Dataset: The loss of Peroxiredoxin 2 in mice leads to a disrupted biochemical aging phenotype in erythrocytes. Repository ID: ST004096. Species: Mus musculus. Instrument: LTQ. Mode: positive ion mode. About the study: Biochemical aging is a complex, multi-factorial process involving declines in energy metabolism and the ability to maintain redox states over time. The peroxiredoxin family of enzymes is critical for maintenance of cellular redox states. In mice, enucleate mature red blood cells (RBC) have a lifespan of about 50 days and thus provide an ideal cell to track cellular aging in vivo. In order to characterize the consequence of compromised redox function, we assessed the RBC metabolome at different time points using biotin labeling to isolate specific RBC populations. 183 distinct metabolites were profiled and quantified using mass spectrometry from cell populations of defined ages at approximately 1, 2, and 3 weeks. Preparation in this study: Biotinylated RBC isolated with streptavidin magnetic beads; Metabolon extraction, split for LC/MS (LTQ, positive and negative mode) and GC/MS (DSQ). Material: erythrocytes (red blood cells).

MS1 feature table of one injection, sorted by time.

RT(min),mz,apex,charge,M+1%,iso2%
5.40,878.5,1.8e4,-,-,-
5.40,743.5,1.5e4,-,-,-
5.41,534.3,5.2e4,1,27,-
5.41,347.5,3.2e4,-,-,-
5.41,268.2,3.0e4,-,-,-
5.41,747.8,3.0e4,-,-,-
5.41,336.1,2.9e4,-,-,-
5.41,741.0,2.4e4,-,-,-
5.41,311.2,2.3e4,-,-,-
5.41,491.2,2.1e4,-,-,-
5.41,667.5,2.0e4,-,-,-
5.41,540.4,1.9e4,-,-,-
5.41,625.1,1.3e4,-,-,-
5.41,410.3,5.6e4,-,-,-
5.41,488.2,5.4e4,-,-,-
5.41,452.2,4.0e4,-,-,-
5.41,147.2,3.3e4,-,-,-
5.41,644.5,2.5e4,-,-,-
5.41,211.2,1.8e4,-,-,-
5.42,160.4,2.7e4,-,-,-
5.42,600.3,2.5e4,-,-,-
5.42,872.5,2.3e4,-,-,-
5.42,693.6,1.9e4,-,-,-
5.42,619.4,1.7e4,-,-,-
5.42,789.6,1.6e4,-,-,-
5.42,650.4,1.3e4,-,-,-
5.42,683.2,1.1e4,-,-,-
5.43,570.3,4.6e4,1,60,-
5.43,773.4,2.8e4,-,-,-
5.43,539.3,2.5e4,-,-,-
5.43,609.4,1.3e4,-,-,-
5.43,127.2,1.1e4,-,-,-
5.43,512.1,3.5e4,-,-,-
5.43,778.4,2.3e4,-,-,-
5.43,612.5,1.5e4,-,-,-
5.43,682.0,1.4e4,-,-,-
5.43,688.2,1.2e4,-,-,-
5.44,460.3,5.6e4,-,-,-
5.44,494.4,5.4e4,-,-,-
5.44,558.2,3.6e4,-,-,-
